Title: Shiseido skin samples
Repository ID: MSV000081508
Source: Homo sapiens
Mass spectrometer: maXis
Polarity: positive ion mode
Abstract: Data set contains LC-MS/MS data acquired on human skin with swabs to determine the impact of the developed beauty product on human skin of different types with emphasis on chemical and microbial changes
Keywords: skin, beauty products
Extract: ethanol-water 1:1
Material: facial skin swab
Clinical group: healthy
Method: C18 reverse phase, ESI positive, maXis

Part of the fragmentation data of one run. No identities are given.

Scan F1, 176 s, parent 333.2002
[89.0605,100]  [133.0870,77]  [101.0598,30]  [177.1124,18]  [145.0889,17]  [189.1107,17]
[284.1756,15]  [326.0544,12]  [195.1201,11]  [278.9028,10]  [151.0930,10]  [195.1558,10]
[167.0815,9]  [313.9395,9]  [244.0899,8]  [311.0932,8]  [183.0798,8]  [222.1456,8]
[292.9043,8]  [207.0813,8]  [295.9254,8]  [295.1778,8]

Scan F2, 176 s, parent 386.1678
[363.1640,100]  [363.6704,35]  [263.0806,16]  [364.1696,14]  [233.0710,10]  [367.1236,8]
[289.1043,8]  [181.0446,8]  [248.1138,8]  [362.1564,7]  [268.0636,6]  [352.1849,6]
[313.2095,6]  [308.9201,5]  [355.1845,5]  [219.0501,5]  [343.6503,5]  [368.8806,5]
[341.1580,5]  [350.0833,5]  [304.0741,5]  [358.0515,5]

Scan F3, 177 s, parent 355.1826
[355.1858,100]  [353.1714,11]  [308.9127,10]  [353.1421,8]  [349.1780,7]  [293.1692,7]
[348.3784,7]  [306.6651,6]  [255.8792,5]  [219.0746,5]  [302.8862,5]  [321.6530,5]
[226.1418,5]  [273.1341,5]  [322.0637,5]  [323.1642,5]  [331.2116,4]  [225.0443,4]
[312.9141,4]  [131.0288,4]  [331.1635,4]  [160.9902,4]

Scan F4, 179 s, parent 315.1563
[315.1571,100]  [181.0540,14]  [251.0796,11]  [275.0795,10]  [293.1452,8]  [276.9164,8]
[196.0846,7]  [89.0611,7]  [277.9052,6]  [182.0751,6]  [277.0963,6]  [183.0759,6]
[312.9334,6]  [298.1077,6]  [257.0712,6]  [284.0777,6]  [245.0701,6]  [271.1348,5]
[182.0549,5]  [293.0722,5]  [285.1093,5]  [294.9117,5]

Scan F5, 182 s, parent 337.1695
[337.1704,100]  [233.0690,10]  [89.0601,10]  [251.0802,8]  [315.1578,8]  [277.0940,5]
[189.0440,5]  [133.0840,5]  [329.1925,4]  [196.0846,4]  [218.0968,4]  [240.1138,3]
[258.8948,3]  [283.1714,3]  [227.1032,3]  [302.8902,3]  [253.8815,2]  [166.0906,2]
[262.1277,2]  [254.0505,2]  [271.1331,2]  [204.0815,2]

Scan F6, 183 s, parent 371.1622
[348.1593,100]  [207.0536,42]  [251.0818,25]  [257.9091,23]  [111.0446,21]  [239.1207,19]
[320.6678,18]  [240.9621,18]  [225.0630,17]  [371.1602,17]  [337.1644,17]  [277.0929,16]
[348.6662,16]  [324.1195,16]  [353.3691,16]  [331.1806,15]  [349.1671,15]  [350.8829,15]
[350.9326,14]  [208.0561,14]  [318.8716,14]  [126.1254,14]

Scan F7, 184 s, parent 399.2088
[399.2100,100]  [383.1507,14]  [396.7005,11]  [371.1477,7]  [222.0571,7]  [330.1138,6]
[397.2004,6]  [219.1046,4]  [262.9294,4]  [389.6553,4]  [388.2166,4]  [233.0995,4]
[115.0778,4]  [329.9056,4]  [189.0795,4]  [205.0877,4]  [227.0982,4]  [341.1119,4]
[310.9123,3]  [370.8998,3]  [221.9247,3]  [368.9959,3]

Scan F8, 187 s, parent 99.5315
[99.5305,100]  [97.0105,67]  [88.6479,31]

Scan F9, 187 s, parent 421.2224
[421.2222,100]  [418.7195,15]  [167.0679,10]  [405.1964,7]  [161.1079,5]  [343.1423,5]
[419.7198,5]  [173.0661,5]  [255.1126,4]  [360.2825,4]  [323.1275,4]  [234.0670,4]
[383.2301,4]  [331.1281,3]  [419.2239,3]  [396.7135,3]  [221.0872,3]  [344.1644,3]
[342.9292,3]  [413.1572,3]  [174.0735,3]  [419.1272,3]

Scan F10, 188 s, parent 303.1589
[303.1588,100]  [301.1520,9]  [194.9150,4]  [284.9661,4]  [279.1411,4]  [194.0947,3]
[251.0831,3]  [237.0379,3]  [189.0423,3]  [288.0872,3]  [211.9550,3]  [272.9622,3]
[292.1079,3]  [163.0569,3]  [263.1052,3]  [242.9041,2]  [103.0646,2]  [281.0865,2]
[286.9405,2]  [229.0002,2]  [261.9481,2]  [233.0791,2]

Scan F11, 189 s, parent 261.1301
[261.1310,100]  [192.0486,2]  [196.0848,2]  [164.9861,2]  [251.0488,2]  [251.0839,2]
[238.1217,2]  [254.0879,2]  [205.0908,2]  [189.0898,2]  [234.1262,1]  [253.0585,1]
[240.0804,1]  [218.0953,1]  [250.9376,1]  [237.0243,1]  [234.9579,1]  [207.0554,1]
[240.1052,1]  [256.0937,1]  [103.0389,1]  [159.0770,1]

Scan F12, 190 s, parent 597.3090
[597.3087,100]  [539.3024,17]  [540.3047,4]

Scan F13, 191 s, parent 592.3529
[592.3585,100]  [575.3200,22]  [103.0744,18]  [103.0411,11]  [147.0664,8]  [520.9406,8]
[576.3403,7]  [533.2904,7]  [352.8674,7]  [571.6108,6]  [413.8500,6]  [104.0789,6]
[303.0934,6]  [324.3567,6]  [221.1347,6]  [569.5320,5]  [133.0878,5]  [528.7000,5]
[192.1135,5]  [407.2978,5]  [578.7267,5]  [191.0884,4]

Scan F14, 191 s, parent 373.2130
[89.0595,100]  [282.0897,42]  [178.0349,40]  [144.0740,37]  [373.2172,36]  [267.2570,34]
[370.9061,33]  [189.0936,32]  [133.0909,31]  [221.1675,31]  [199.1021,28]  [131.0513,28]
[300.0451,26]  [298.8561,25]  [166.0935,25]  [293.8165,25]  [326.9191,25]  [252.8746,24]
[309.9039,22]  [90.0658,21]  [284.1750,20]  [347.8674,19]

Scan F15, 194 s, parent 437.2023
[414.1955,100]  [405.1331,25]  [414.6982,24]  [233.0698,24]  [403.2092,20]  [371.1292,17]
[207.0495,15]  [370.1717,14]  [251.0766,13]  [314.8491,12]  [386.8862,11]  [234.0706,11]
[340.1523,11]  [311.0054,10]  [326.1443,10]  [360.8421,10]  [320.1163,10]  [406.1223,9]
[277.0977,9]  [415.1035,9]  [307.3354,9]  [422.1296,9]

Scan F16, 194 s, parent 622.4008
[147.0978,100]  [191.1260,76]  [103.0391,63]  [619.3483,55]  [620.3447,55]  [235.1178,53]
[191.0882,51]  [573.3561,48]  [253.1596,47]  [620.2979,46]  [103.0738,43]  [147.0715,41]
[235.1558,37]  [269.9441,36]  [399.8462,35]  [177.1062,34]  [605.3680,33]  [131.0772,32]
[279.2083,32]  [240.1134,31]  [428.7239,31]  [405.4586,30]

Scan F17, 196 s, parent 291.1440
[291.1447,100]  [277.0931,9]  [233.0712,8]  [196.0867,7]  [189.0424,6]  [218.1017,6]
[207.0529,5]  [251.0807,5]  [240.1167,3]  [249.1170,3]  [227.1051,3]  [271.1299,3]
[260.9184,3]  [163.0280,3]  [278.0929,2]  [262.1243,2]  [259.0753,2]  [151.0321,2]
[157.0807,2]  [261.9186,2]  [224.8961,2]  [141.0628,2]

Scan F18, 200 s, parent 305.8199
[251.1441,100]  [233.1331,81]  [284.2116,68]  [267.9873,61]  [293.2238,56]  [262.7112,52]
[207.1091,50]  [196.1365,47]  [198.0857,45]  [277.1685,44]  [189.0908,41]  [285.8659,40]
[263.1967,38]  [287.0236,32]  [281.1683,31]  [283.9846,30]  [238.9605,30]  [278.1696,30]
[257.1683,29]  [153.1041,29]  [245.2164,29]  [227.1717,28]

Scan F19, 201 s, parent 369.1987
[343.3494,100]  [257.0300,97]  [167.1583,96]  [279.2542,78]  [321.2849,74]  [349.3299,73]
[177.2192,71]  [189.1745,69]  [357.8017,67]  [185.0390,67]  [268.0185,67]  [223.0553,64]
[334.3481,64]  [293.2937,63]  [212.0662,60]  [354.7123,60]  [93.1186,59]  [261.0563,56]
[340.0534,56]  [103.1286,52]  [154.1499,52]  [89.1043,52]

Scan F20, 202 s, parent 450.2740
[133.1209,100]  [89.0836,66]  [177.1589,65]  [221.1965,25]  [199.1759,16]  [283.2486,12]
[243.2165,11]  [102.0957,9]  [87.0681,9]  [239.2107,9]  [265.2328,8]  [134.1256,8]
[164.1465,7]  [155.1386,7]  [124.1150,6]  [327.2866,6]  [131.1045,6]  [178.1641,5]

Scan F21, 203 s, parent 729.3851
[671.5591,100]  [672.5636,22]  [726.6404,13]  [638.8912,12]  [516.9172,12]  [496.7114,12]
[514.9319,11]  [466.3764,10]  [681.2360,10]  [693.6038,9]  [457.9334,9]  [391.4653,9]
[215.1974,8]  [467.9969,8]  [625.9166,8]  [317.1690,8]  [329.1502,8]  [339.4212,8]
[727.6694,8]  [521.9189,8]  [429.4536,8]  [103.0726,8]

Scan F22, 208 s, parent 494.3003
[133.0860,100]  [177.1128,62]  [89.0602,42]  [221.1383,29]  [199.1257,18]  [155.0995,15]
[283.1767,12]  [175.0967,9]  [239.1531,8]  [178.1138,6]  [90.0648,6]  [131.0716,5]
[124.0818,5]  [117.0904,5]  [327.2014,5]  [102.0691,5]  [134.0894,5]  [309.1938,5]
[164.1035,5]  [146.0943,5]

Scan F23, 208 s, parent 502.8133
[133.0858,100]  [89.0597,62]  [177.1115,57]  [188.1027,19]  [232.1282,16]  [221.1366,14]
[166.0885,14]  [327.2017,13]  [210.1157,13]  [265.1646,12]  [283.1740,12]  [254.1386,12]
[175.0936,9]  [131.0765,7]  [144.0768,7]  [349.1777,6]  [494.3008,6]  [199.1210,6]
[222.1447,5]  [501.2553,5]  [419.2198,4]  [243.1605,4]

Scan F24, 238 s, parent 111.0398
[97.0287,100]  [99.5325,75]  [94.5406,49]  [99.8279,9]

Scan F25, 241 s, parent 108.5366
[87.0067,100]  [100.0328,86]  [97.0306,79]  [88.0231,74]  [91.0288,64]

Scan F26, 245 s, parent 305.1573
[305.1570,100]  [179.9164,12]  [131.0888,11]  [303.1812,11]  [231.8951,9]  [194.9091,9]
[206.8859,8]  [278.9304,8]  [276.9202,8]  [245.0694,7]  [204.8790,6]  [275.9021,5]
[249.2141,5]  [249.0992,2]

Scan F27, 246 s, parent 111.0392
[88.0218,100]  [79.0187,64]  [97.0309,37]  [109.0369,32]  [99.0123,26]  [109.1029,8]
[79.0660,5]

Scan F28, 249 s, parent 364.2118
[364.2112,100]  [348.0881,8]  [341.8757,7]  [211.1093,7]  [360.4042,7]  [148.1118,6]
[167.0791,6]  [335.2001,6]  [173.0472,6]  [207.0585,6]  [173.1170,6]  [177.1212,6]
[362.1855,6]  [287.1138,5]  [157.0982,5]  [330.1118,5]  [209.0930,5]  [342.8956,5]
[297.1671,5]  [305.1260,5]  [273.1148,4]  [193.1371,4]

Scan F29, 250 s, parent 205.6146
[203.1140,100]  [194.1079,56]  [188.9803,40]  [193.1053,20]  [135.0564,19]  [185.1122,19]
[187.1039,18]  [170.9657,18]  [181.1157,17]  [85.0707,15]  [194.1834,15]  [91.0520,14]
[203.2067,14]  [167.0196,13]  [187.0243,12]  [203.0604,12]  [134.9447,11]  [131.0835,11]
[172.1093,11]  [181.0489,10]  [203.2428,8]  [186.0926,7]

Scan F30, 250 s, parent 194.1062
[176.9814,100]  [185.1005,28]  [174.9729,22]  [176.0982,17]  [172.9725,16]  [157.9429,14]
[105.0681,12]  [141.1334,10]  [158.9655,9]  [89.0847,9]  [158.9522,8]  [188.1423,8]
[177.1317,7]  [177.0279,6]

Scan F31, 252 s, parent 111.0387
[88.0223,100]  [97.0297,65]  [92.9842,38]  [79.0180,38]  [93.0156,16]  [100.0098,7]
[99.1377,5]

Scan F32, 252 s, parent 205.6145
[203.1130,100]  [193.9489,33]  [133.9798,32]  [182.0654,29]  [164.0558,28]  [182.0144,28]
[162.9976,26]  [181.0089,26]  [168.9300,25]  [161.0249,25]  [84.9601,24]  [119.0505,7]

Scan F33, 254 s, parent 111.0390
[88.0235,100]  [97.0266,100]  [99.0153,68]  [100.0335,60]  [91.0254,28]  [79.0183,27]
[99.0528,18]  [96.0082,17]  [85.0545,16]  [87.0013,14]  [98.9765,13]  [102.0320,12]

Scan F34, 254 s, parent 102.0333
[84.9608,100]  [88.0245,57]  [79.0221,17]  [97.0282,15]

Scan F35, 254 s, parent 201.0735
[201.0753,100]  [182.9787,12]  [165.1356,8]  [183.1492,7]  [191.0656,6]  [170.0237,2]

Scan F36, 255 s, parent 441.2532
[441.2561,100]  [117.0925,50]  [364.1437,45]  [359.0385,36]  [412.8401,36]  [386.1216,35]
[422.8778,35]  [403.2138,34]  [139.0786,32]  [194.9904,30]  [284.1393,29]  [205.1435,28]
[409.8728,28]  [416.3304,28]  [236.9009,27]  [279.1830,26]  [221.0709,26]  [347.1528,25]
[118.1060,25]  [296.8246,24]  [298.0601,24]  [227.0279,24]

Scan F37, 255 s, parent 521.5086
[177.1119,100]  [507.5017,80]  [133.0883,54]  [131.0703,43]  [498.4850,39]  [519.3127,36]
[87.0451,34]  [262.9157,34]  [89.0626,32]  [511.7209,30]  [232.1296,26]  [509.9955,25]
[277.0963,25]  [233.0710,24]  [516.9393,24]  [207.0540,24]  [369.4032,23]  [483.8338,22]
[138.0665,21]  [461.5269,21]  [349.9060,21]  [225.0187,20]

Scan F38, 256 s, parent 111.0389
[88.0228,100]  [109.0380,45]  [97.0323,42]  [105.0144,12]

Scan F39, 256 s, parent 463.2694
[463.2660,100]  [428.8462,27]  [374.8130,22]  [428.8746,21]  [392.8231,18]  [446.8580,18]
[180.1083,17]  [293.1434,17]  [117.0897,16]  [461.2728,15]  [195.1096,14]  [410.8369,14]
[175.0887,13]  [386.8882,13]  [359.8643,12]  [393.1838,12]  [332.8524,12]  [134.0699,11]
[285.3562,11]  [461.3243,11]  [268.1662,10]  [442.1231,10]

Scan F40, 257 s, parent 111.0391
[88.0246,100]  [97.0267,40]  [79.0149,19]  [93.0200,19]  [83.0865,10]  [108.0121,7]

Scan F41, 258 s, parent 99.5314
[88.0235,100]  [97.0294,63]  [79.0174,44]  [82.0249,11]  [82.0117,11]  [92.9698,7]
[97.0071,7]

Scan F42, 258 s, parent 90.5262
[88.0227,100]  [79.0165,75]  [88.3790,11]  [88.5230,10]

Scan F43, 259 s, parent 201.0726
[201.0717,100]  [187.1238,15]  [191.0369,15]  [183.1455,10]  [191.9420,10]  [184.9675,9]
[172.9568,9]  [194.9847,7]  [109.1042,7]

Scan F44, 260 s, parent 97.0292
[97.0087,100]

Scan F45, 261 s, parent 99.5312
[88.0232,100]  [97.0279,77]  [79.0178,51]  [92.0281,26]  [89.0265,25]  [98.0021,22]
[82.9970,19]  [86.9029,17]

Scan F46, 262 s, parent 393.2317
[393.2313,100]  [364.2091,17]  [103.0757,14]  [321.1211,11]  [364.7153,8]  [322.9019,7]
[287.1187,7]  [224.1335,6]  [268.1465,6]  [323.1464,6]  [153.0747,6]  [131.0681,6]
[326.1840,5]  [332.8946,5]  [217.1068,5]  [274.8905,5]  [326.6818,4]  [349.1004,4]
[206.1390,4]  [305.1205,4]  [365.2135,4]  [173.0426,4]

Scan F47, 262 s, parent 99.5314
[79.0182,100]  [97.0315,53]  [88.0229,45]  [94.0104,12]  [87.0028,11]  [88.8838,5]

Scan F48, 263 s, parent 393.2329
[393.2329,100]  [297.1624,13]  [326.1910,11]  [123.1163,8]  [335.1938,7]  [268.1489,7]
[364.2142,6]  [89.0629,6]  [207.0514,5]  [372.8992,5]  [231.1310,5]  [279.0220,5]
[321.1386,5]  [229.0746,5]  [391.2456,4]  [147.1020,4]  [212.0805,4]  [239.1222,4]
[243.0921,4]  [362.3714,4]  [361.1201,4]  [313.8830,4]

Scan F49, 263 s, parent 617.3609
[617.3616,100]  [614.8792,8]  [615.3821,5]  [133.0843,5]  [614.3548,4]  [161.1159,4]
[147.1009,4]  [177.1114,3]  [327.1410,2]  [205.1412,2]  [317.0147,2]  [103.0795,2]
[117.0921,2]  [615.8534,2]  [257.1132,2]  [290.1649,2]  [173.0967,2]  [191.1344,2]
[322.1546,2]  [546.9084,2]  [599.1139,2]  [171.0990,2]

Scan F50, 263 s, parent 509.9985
[507.4977,100]  [498.9955,75]  [411.8786,48]  [274.3013,46]  [221.1426,40]  [498.5014,37]
[320.9198,36]  [131.0042,35]  [331.3920,34]  [451.4907,33]  [364.2015,31]  [500.4898,31]
[225.0712,31]  [468.0288,29]  [469.8374,29]  [506.8277,28]  [420.1818,27]  [159.1218,26]
[165.0880,26]  [508.2883,26]  [243.1548,25]  [329.0660,25]

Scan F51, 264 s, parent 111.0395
[79.0192,100]  [88.0255,80]  [87.0046,49]  [96.0072,45]  [88.0392,43]  [91.0292,39]
[79.9366,29]  [92.9508,21]

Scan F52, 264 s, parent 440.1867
[440.1889,100]  [431.1865,27]  [367.0204,23]  [232.9951,22]  [214.9863,18]  [431.6856,17]
[293.0171,16]  [311.0304,14]  [186.9910,13]  [275.0058,12]  [251.0004,10]  [205.0058,10]
[126.9707,9]  [269.0146,8]  [427.0542,8]  [433.1820,7]  [368.0238,7]  [158.9969,7]
[357.2374,7]  [407.3316,7]  [432.1779,6]  [372.9990,6]

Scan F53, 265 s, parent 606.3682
[147.1009,100]  [103.0763,88]  [453.3394,48]  [117.0888,42]  [133.0851,27]  [498.2298,25]
[546.7902,22]  [265.1489,22]  [284.1848,22]  [471.3434,22]  [585.9545,21]  [469.8232,21]
[604.3333,20]  [563.0695,20]  [256.9996,19]  [342.1062,19]  [551.6678,18]  [207.0536,18]
[303.1508,18]  [191.1289,18]  [301.1995,18]  [280.9918,17]

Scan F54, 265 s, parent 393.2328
[393.2300,100]  [297.1682,25]  [152.0601,12]  [285.1499,12]  [368.8721,11]  [372.9090,11]
[160.0921,11]  [224.0143,11]  [278.1179,11]  [326.1880,10]  [269.1482,10]  [364.2380,10]
[355.8815,10]  [153.0646,9]  [181.0868,8]  [364.2128,8]  [331.9044,8]  [386.8911,7]
[277.1438,7]  [289.1390,7]  [327.1861,7]  [186.0159,7]

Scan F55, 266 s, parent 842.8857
[453.3358,100]  [471.3434,82]  [669.3591,63]  [375.0541,49]  [472.3524,30]  [511.3477,29]
[454.3349,21]  [493.3325,15]  [666.8574,14]  [625.3122,13]  [670.3823,12]  [473.3570,11]
[667.3551,10]  [685.3334,10]  [771.2357,10]  [569.8782,9]  [356.2717,9]  [471.2631,9]
[754.8739,9]  [618.7388,9]  [826.6956,8]  [149.1355,8]

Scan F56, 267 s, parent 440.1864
[440.1871,100]  [431.1824,33]  [214.9876,24]  [232.9957,18]  [103.0720,15]  [349.0060,15]
[367.0186,15]  [431.6909,14]  [305.0194,12]  [413.6955,9]  [361.6848,9]  [190.9910,8]
[317.2003,8]  [212.0999,8]  [222.0380,8]  [340.8719,8]  [361.8609,8]  [253.1708,8]
[177.0980,7]  [350.4007,7]  [290.9767,7]  [275.0081,7]

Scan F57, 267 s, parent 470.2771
[470.2769,100]  [103.0762,17]  [467.7792,12]  [133.0829,9]  [117.0915,9]  [177.1138,8]
[147.1001,8]  [468.2691,7]  [89.0581,5]  [161.1172,4]  [467.2739,4]  [336.8716,4]
[427.8344,4]  [468.7467,4]  [189.1326,4]  [311.2206,4]  [205.1403,4]  [173.1000,4]
[283.8986,3]  [158.0943,3]  [399.6671,3]  [450.8585,3]

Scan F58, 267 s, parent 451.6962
[440.1954,100]  [432.8748,53]  [432.2623,51]  [440.6825,51]  [435.2374,46]  [396.8416,42]
[388.3353,38]  [437.2549,38]  [449.2726,35]  [432.1888,35]  [443.8065,35]  [450.1460,34]
[441.1967,31]  [309.1858,30]  [222.9894,30]  [375.1547,30]  [103.0744,29]  [327.1195,28]
[448.7680,28]  [204.9795,27]  [252.0892,27]  [307.0176,26]

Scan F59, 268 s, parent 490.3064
[147.1012,100]  [103.0755,88]  [490.3046,49]  [133.0856,46]  [191.1245,42]  [221.1372,36]
[224.1310,34]  [89.0618,33]  [175.0940,29]  [177.1104,28]  [117.0900,28]  [205.1354,26]
[165.1155,26]  [275.1726,26]  [195.1128,22]  [429.8520,20]  [267.8800,20]  [465.2827,19]
[430.2383,19]  [158.1009,17]  [485.1702,17]  [219.1064,16]

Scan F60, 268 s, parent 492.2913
[492.2887,100]  [103.0767,15]  [133.0861,8]  [117.0924,7]  [489.8075,6]  [489.7819,6]
[233.0740,5]  [177.1102,4]  [489.2802,3]  [283.1736,3]  [375.1997,3]  [377.2220,3]
[131.1053,3]  [288.9520,3]  [390.8750,3]  [379.3475,3]  [162.0238,3]  [408.3636,3]
[347.9832,3]  [243.0559,2]  [390.3511,2]  [161.1162,2]

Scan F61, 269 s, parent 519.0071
[507.4971,100]  [103.0764,59]  [508.0032,25]  [133.0861,20]  [147.1034,20]  [129.0904,19]
[519.0082,18]  [498.5035,17]  [104.0807,17]  [517.0031,17]  [117.0931,15]  [515.8127,15]
[480.4911,15]  [475.8148,14]  [428.8749,13]  [474.3197,13]  [516.2928,12]  [484.7401,12]
[292.1772,12]  [221.1174,11]  [327.1699,11]  [501.3154,11]

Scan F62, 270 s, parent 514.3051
[514.3035,100]  [117.0934,11]  [103.0762,10]  [147.1029,7]  [177.1104,7]  [512.3021,7]
[191.1289,7]  [511.7915,6]  [511.3013,6]  [511.8240,6]  [511.9611,4]  [411.8033,4]
[299.9109,3]  [383.3493,3]  [493.3041,3]  [247.0809,3]  [507.5180,3]  [304.8225,3]
[361.1837,3]  [276.1693,3]  [243.1241,3]  [322.3772,3]

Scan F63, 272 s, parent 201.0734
[201.0723,100]  [184.9754,12]  [184.9471,9]  [187.0274,9]  [194.9094,9]  [182.9794,4]
[164.0497,3]
